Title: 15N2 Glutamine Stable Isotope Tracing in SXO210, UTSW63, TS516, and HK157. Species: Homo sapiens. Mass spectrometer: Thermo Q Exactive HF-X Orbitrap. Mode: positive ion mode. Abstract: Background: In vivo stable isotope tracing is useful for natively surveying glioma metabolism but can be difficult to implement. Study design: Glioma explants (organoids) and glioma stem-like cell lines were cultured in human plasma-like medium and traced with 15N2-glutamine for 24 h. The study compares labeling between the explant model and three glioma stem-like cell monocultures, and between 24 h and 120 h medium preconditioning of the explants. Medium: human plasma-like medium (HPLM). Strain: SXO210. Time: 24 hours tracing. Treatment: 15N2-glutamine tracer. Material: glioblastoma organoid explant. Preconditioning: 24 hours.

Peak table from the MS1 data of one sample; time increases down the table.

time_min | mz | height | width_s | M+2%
13.94 | 338.883 | 6.6e4 | 9 | -
13.94 | 179.063 | 6.1e4 | 31 | -
13.94 | 206.991 | 5.9e4 | 75 | -
13.94 | 137.071 | 4.8e4 | 32 | -
13.96 | 225.042 | 1.6e5 | 89 | -
13.96 | 293.097 | 1.2e5 | 48 | -
13.96 | 328.159 | 1.1e5 | 79 | -
13.96 | 388.252 | 5.8e4 | 43 | -
13.96 | 400.242 | 5.8e4 | 60 | -
13.96 | 155.106 | 5.0e4 | 12 | -
13.96 | 418.892 | 4.0e4 | 27 | -
13.96 | 300.468 | 4.0e4 | 47 | -
13.96 | 204.989 | 3.8e4 | 21 | -
13.96 | 252.170 | 3.6e4 | 9 | -
13.96 | 157.097 | 3.3e4 | 10 | -
13.98 | 132.076 | 2.0e5 | 6 | -
13.98 | 372.099 | 1.2e5 | 60 | -
13.98 | 241.091 | 5.3e4 | 13 | -
13.98 | 397.293 | 3.3e4 | 22 | -
13.99 | 403.181 | 9.2e4 | 10 | -
13.99 | 154.004 | 3.7e4 | 15 | -
13.99 | 415.323 | 3.1e4 | 13 | -
14.01 | 92.070 | 1.1e5 | 37 | -
14.01 | 178.986 | 5.9e4 | 57 | -
14.01 | 145.985 | 5.4e4 | 30 | -
14.01 | 212.077 | 5.0e4 | 68 | -
14.03 | 239.148 | 7.6e4 | 31 | -
14.03 | 239.138 | 6.1e4 | 40 | -
14.03 | 228.089 | 5.8e4 | 40 | -
14.03 | 433.329 | 5.4e4 | 38 | -
14.03 | 283.174 | 4.7e4 | 9 | -
14.03 | 452.319 | 3.7e4 | 20 | -
14.03 | 178.122 | 3.4e4 | 10 | -
14.03 | 233.967 | 3.3e4 | 17 | -
14.03 | 238.128 | 3.3e4 | 9 | -
14.03 | 209.012 | 3.0e4 | 7 | -
14.05 | 247.166 | 2.6e5 | 77 | -
14.05 | 165.050 | 1.3e5 | 114 | -
14.05 | 213.159 | 8.8e4 | 22 | -
14.05 | 448.115 | 7.7e4 | 38 | -
14.05 | 224.127 | 6.9e4 | 27 | -
14.05 | 241.154 | 6.2e4 | 40 | -
14.05 | 213.093 | 5.9e4 | 9 | -
14.05 | 314.145 | 5.2e4 | 17 | -
14.05 | 182.031 | 4.5e4 | 35 | -
14.05 | 252.048 | 4.3e4 | 59 | -
14.05 | 389.228 | 4.1e4 | 18 | -
14.05 | 393.946 | 3.7e4 | 33 | -
14.07 | 204.044 | 5.5e5 | 75 | -
14.07 | 164.091 | 9.6e4 | 18 | -
14.07 | 193.133 | 8.9e4 | 36 | -
14.07 | 225.060 | 5.8e4 | 13 | -
14.07 | 297.098 | 4.3e4 | 10 | -
14.07 | 97.065 | 4.3e4 | 7 | -
14.07 | 249.123 | 4.2e4 | 6 | -
14.09 | 403.178 | 1.3e5 | 96 | -
14.09 | 159.112 | 8.1e4 | 43 | -
14.09 | 239.027 | 7.8e4 | 22 | -
14.09 | 355.010 | 5.6e4 | 10 | -
14.09 | 100.039 | 5.6e4 | 61 | -
14.09 | 156.990 | 5.5e4 | 18 | -
14.11 | 102.091 | 2.4e5 | 113 | -
14.11 | 275.977 | 1.9e5 | 76 | -
14.11 | 279.092 | 1.1e5 | 40 | -
14.11 | 299.060 | 8.0e4 | 36 | -
14.11 | 191.164 | 6.6e4 | 14 | -
14.11 | 432.278 | 5.2e4 | 8 | -
14.11 | 142.086 | 3.9e4 | 15 | -
14.11 | 188.175 | 3.6e4 | 6 | -
14.13 | 371.100 | 4.6e5 | 112 | -
14.13 | 221.083 | 3.1e5 | 90 | -
14.13 | 160.901 | 1.9e5 | 54 | -
14.13 | 248.058 | 1.3e5 | 73 | -
14.13 | 189.073 | 7.6e4 | 48 | -
14.13 | 224.062 | 6.8e4 | 27 | -
14.13 | 167.081 | 5.8e4 | 20 | -
14.13 | 554.813 | 4.3e4 | 21 | -
14.13 | 296.105 | 3.3e4 | 15 | -
14.13 | 223.080 | 3.1e4 | 13 | -
14.15 | 132.076 | 3.4e5 | 8 | -
14.15 | 225.233 | 1.7e5 | 15 | -
14.15 | 187.126 | 1.7e5 | 114 | -
14.15 | 104.107 | 1.7e5 | 5 | -
14.15 | 281.966 | 1.4e5 | 67 | -
14.15 | 231.022 | 1.4e5 | 102 | -
14.15 | 280.982 | 8.2e4 | 28 | -
14.15 | 245.112 | 6.7e4 | 36 | -
14.15 | 74.061 | 6.4e4 | 42 | -
14.15 | 144.065 | 5.9e4 | 27 | -
14.15 | 208.117 | 5.0e4 | 30 | -
14.15 | 165.113 | 4.0e4 | 36 | -
14.15 | 375.901 | 3.4e4 | 15 | -
14.15 | 209.153 | 3.4e4 | 8 | -
14.15 | 476.304 | 3.2e4 | 13 | -
14.17 | 212.100 | 3.5e5 | 35 | -
14.17 | 212.164 | 8.3e4 | 20 | -
14.17 | 120.102 | 4.8e4 | 20 | -
14.17 | 207.123 | 3.8e4 | 17 | -
14.17 | 156.101 | 3.6e4 | 27 | -
14.17 | 441.295 | 3.1e4 | 6 | -
14.19 | 102.055 | 9.1e4 | 40 | -
14.19 | 70.065 | 9.1e4 | 24 | -
14.19 | 370.981 | 5.5e4 | 18 | -
14.19 | 420.317 | 5.5e4 | 74 | -
14.19 | 212.112 | 5.1e4 | 36 | -
14.19 | 95.077 | 3.3e4 | 31 | -
14.21 | 122.106 | 1.3e5 | 24 | -
14.21 | 96.044 | 1.2e5 | 22 | -
14.21 | 194.153 | 1.1e5 | 27 | -
14.21 | 132.065 | 8.0e4 | 89 | -
14.21 | 307.017 | 5.5e4 | 38 | -
14.21 | 274.993 | 5.4e4 | 14 | -
14.21 | 233.914 | 5.1e4 | 12 | -
14.21 | 376.936 | 4.4e4 | 24 | -
14.21 | 139.987 | 3.8e4 | 16 | -
14.21 | 164.929 | 3.8e4 | 6 | -
14.21 | 103.956 | 3.3e4 | 14 | -
14.23 | 446.118 | 5.0e5 | 89 | -
14.23 | 96.063 | 2.1e5 | 80 | -
14.23 | 374.902 | 1.8e5 | 74 | -
14.23 | 383.216 | 1.4e5 | 89 | -
14.23 | 122.057 | 1.0e5 | 9 | -
14.23 | 139.050 | 9.2e4 | 7 | -
14.23 | 250.177 | 8.9e4 | 42 | -
14.23 | 438.839 | 5.8e4 | 29 | -
14.23 | 190.071 | 5.6e4 | 32 | -
14.23 | 356.068 | 4.7e4 | 20 | -
14.23 | 115.094 | 4.0e4 | 28 | -
14.23 | 121.065 | 4.0e4 | 7 | -
14.25 | 240.010 | 1.9e5 | 53 | -
14.25 | 122.078 | 1.7e5 | 13 | -
14.25 | 122.084 | 1.3e5 | 7 | -
14.25 | 236.148 | 6.6e4 | 16 | -
14.25 | 297.959 | 5.5e4 | 16 | -
14.25 | 434.866 | 3.4e4 | 44 | -
14.25 | 131.117 | 3.3e4 | 17 | -
14.26 | 404.175 | 9.8e4 | 23 | -
14.26 | 248.953 | 7.4e4 | 18 | -
14.26 | 114.055 | 6.8e4 | 8 | -
14.26 | 235.080 | 6.5e4 | 15 | -
14.26 | 388.126 | 6.4e4 | 27 | -
14.26 | 159.076 | 6.2e4 | 28 | -
14.26 | 118.065 | 6.1e4 | 20 | -
14.26 | 226.143 | 5.6e4 | 47 | -
14.26 | 194.081 | 3.9e4 | 18 | -
14.26 | 245.070 | 3.2e4 | 16 | -
14.28 | 194.102 | 1.7e5 | 106 | -
14.28 | 299.977 | 1.2e5 | 27 | -
14.28 | 122.088 | 5.3e4 | 21 | -
14.28 | 158.922 | 4.6e4 | 39 | -
14.28 | 406.201 | 4.5e4 | 27 | -
14.30 | 223.063 | 4.3e5 | 90 | -
14.30 | 430.086 | 2.0e5 | 76 | -
14.30 | 257.967 | 7.4e4 | 30 | -
14.30 | 284.221 | 6.1e4 | 7 | -
14.30 | 352.970 | 4.8e4 | 29 | -
14.30 | 322.909 | 4.6e4 | 24 | -
14.30 | 461.899 | 4.5e4 | 12 | -
14.30 | 139.111 | 3.8e4 | 18 | -
14.30 | 188.128 | 3.7e4 | 15 | -
14.30 | 404.948 | 3.3e4 | 9 | -
14.32 | 122.079 | 2.4e5 | 9 | -
14.32 | 87.055 | 9.1e4 | 38 | -
14.32 | 136.087 | 8.5e4 | 31 | -
14.32 | 157.097 | 4.2e4 | 17 | -
14.32 | 316.952 | 4.1e4 | 9 | -
14.32 | 236.072 | 3.7e4 | 10 | -
14.32 | 371.117 | 3.5e4 | 8 | -
14.32 | 85.065 | 3.0e4 | 13 | -
14.34 | 227.060 | 2.9e5 | 79 | -
14.34 | 198.000 | 2.7e5 | 75 | -
14.34 | 122.056 | 1.5e5 | 46 | -
14.34 | 373.097 | 1.2e5 | 77 | -
14.34 | 465.142 | 1.2e5 | 43 | -
14.34 | 210.133 | 8.1e4 | 23 | -
14.34 | 216.011 | 5.9e4 | 42 | -
14.34 | 119.126 | 5.8e4 | 15 | -
14.34 | 242.174 | 5.0e4 | 36 | -
14.34 | 158.012 | 4.9e4 | 38 | -
14.34 | 384.220 | 3.5e4 | 14 | -
14.34 | 259.128 | 3.4e4 | 10 | -
14.34 | 276.961 | 3.2e4 | 22 | -
14.36 | 331.043 | 3.4e5 | 90 | -
14.36 | 390.875 | 1.6e5 | 74 | -
14.36 | 468.853 | 1.5e5 | 62 | -
14.36 | 81.070 | 8.3e4 | 99 | -
14.36 | 145.008 | 5.9e4 | 65 | -
14.36 | 297.099 | 5.3e4 | 16 | -
14.36 | 212.154 | 5.0e4 | 15 | -
14.36 | 572.825 | 5.0e4 | 22 | -
14.36 | 584.353 | 4.6e4 | 9 | -
14.36 | 204.989 | 3.9e4 | 9 | -
14.38 | 162.034 | 3.9e5 | 46 | -
14.38 | 447.114 | 3.4e5 | 84 | -
14.38 | 212.101 | 3.4e5 | 14 | -
14.38 | 186.123 | 2.0e5 | 76 | -
14.38 | 264.010 | 1.9e5 | 46 | -
14.38 | 118.088 | 1.2e5 | 12 | -
14.38 | 313.112 | 1.1e5 | 8 | -
14.38 | 212.037 | 1.1e5 | 20 | -
14.38 | 314.917 | 9.4e4 | 17 | -
14.38 | 334.960 | 7.4e4 | 12 | -
14.38 | 217.081 | 7.1e4 | 67 | -
14.38 | 220.966 | 6.5e4 | 13 | -
14.38 | 178.986 | 6.5e4 | 14 | -
14.38 | 189.015 | 6.4e4 | 30 | -
14.38 | 190.107 | 5.4e4 | 14 | -
14.38 | 188.092 | 5.1e4 | 32 | -
14.38 | 445.134 | 5.1e4 | 10 | -
14.38 | 206.128 | 4.7e4 | 10 | -
14.38 | 148.060 | 4.3e4 | 9 | -
14.38 | 141.066 | 4.1e4 | 8 | -
14.38 | 151.096 | 4.1e4 | 13 | -
14.38 | 155.106 | 4.1e4 | 15 | -
14.38 | 432.084 | 3.9e4 | 20 | -
14.38 | 452.320 | 3.1e4 | 13 | -
14.38 | 459.349 | 3.1e4 | 20 | -
14.40 | 225.235 | 1.4e5 | 20 | -
14.40 | 293.987 | 9.2e4 | 18 | -
14.40 | 147.076 | 7.9e4 | 13 | -
14.40 | 391.909 | 7.5e4 | 10 | -
14.40 | 191.164 | 5.8e4 | 12 | -
14.40 | 177.086 | 5.4e4 | 20 | -
14.40 | 224.112 | 5.0e4 | 14 | -
14.40 | 297.959 | 4.5e4 | 10 | -
14.40 | 170.117 | 3.2e4 | 14 | -
14.40 | 290.231 | 3.0e4 | 13 | -
14.42 | 212.103 | 1.2e5 | 14 | -
14.42 | 162.112 | 1.2e5 | 9 | -
14.42 | 143.039 | 9.1e4 | 30 | -
14.42 | 386.151 | 8.9e4 | 20 | -
14.42 | 281.050 | 4.8e4 | 35 | -
14.42 | 212.082 | 3.5e4 | 14 | -
14.42 | 233.967 | 3.4e4 | 14 | -
14.42 | 283.174 | 3.4e4 | 13 | -
14.44 | 123.055 | 2.1e5 | 102 | -
14.44 | 131.081 | 1.5e5 | 75 | -
14.44 | 333.167 | 1.4e5 | 13 | -
14.44 | 431.083 | 1.3e5 | 72 | -
14.44 | 297.081 | 1.2e5 | 45 | -
14.44 | 359.027 | 9.0e4 | 31 | -
14.44 | 339.970 | 8.5e4 | 8 | -
14.44 | 185.049 | 8.4e4 | 24 | -
14.44 | 72.044 | 8.2e4 | 7 | -
14.44 | 212.104 | 8.1e4 | 12 | -
14.44 | 454.813 | 7.2e4 | 23 | -
14.44 | 297.159 | 6.0e4 | 30 | -
14.44 | 198.123 | 5.7e4 | 63 | -
14.44 | 466.140 | 5.4e4 | 14 | -
14.44 | 209.164 | 4.0e4 | 10 | -
14.44 | 166.086 | 3.9e4 | 8 | -
14.44 | 432.278 | 3.4e4 | 14 | -
14.44 | 240.994 | 3.2e4 | 12 | -
14.46 | 194.117 | 2.8e5 | 38 | -
14.46 | 262.200 | 2.1e5 | 89 | -
14.46 | 203.060 | 1.6e5 | 45 | -
14.46 | 419.313 | 1.6e5 | 106 | -
14.46 | 265.007 | 6.9e4 | 8 | -
14.46 | 378.899 | 6.7e4 | 20 | -
14.46 | 116.107 | 4.6e4 | 7 | -
14.46 | 415.323 | 4.5e4 | 13 | -
14.46 | 355.010 | 3.7e4 | 6 | -
14.46 | 161.050 | 3.5e4 | 17 | -
14.46 | 138.055 | 3.3e4 | 23 | -
14.48 | 298.943 | 2.1e5 | 75 | -
14.48 | 144.023 | 1.8e5 | 69 | -
14.48 | 95.085 | 1.1e5 | 89 | -
14.48 | 354.924 | 8.6e4 | 8 | -
14.48 | 250.037 | 6.1e4 | 60 | -
14.48 | 364.835 | 5.7e4 | 7 | -
14.48 | 162.076 | 5.0e4 | 7 | -
14.50 | 429.086 | 7.3e5 | 89 | -
14.50 | 114.066 | 7.2e5 | 3 | -
14.50 | 181.028 | 6.6e5 | 114 | -
14.50 | 385.151 | 3.1e5 | 85 | -
14.50 | 369.120 | 2.4e5 | 85 | -
14.50 | 342.854 | 1.4e5 | 6 | -
14.50 | 104.107 | 1.3e5 | 9 | -
14.50 | 346.981 | 1.1e5 | 66 | -
14.50 | 258.021 | 6.9e4 | 16 | -
14.50 | 239.138 | 6.4e4 | 10 | -
14.50 | 143.081 | 4.9e4 | 8 | -
14.50 | 134.071 | 4.8e4 | 63 | -
14.50 | 179.063 | 3.8e4 | 6 | -
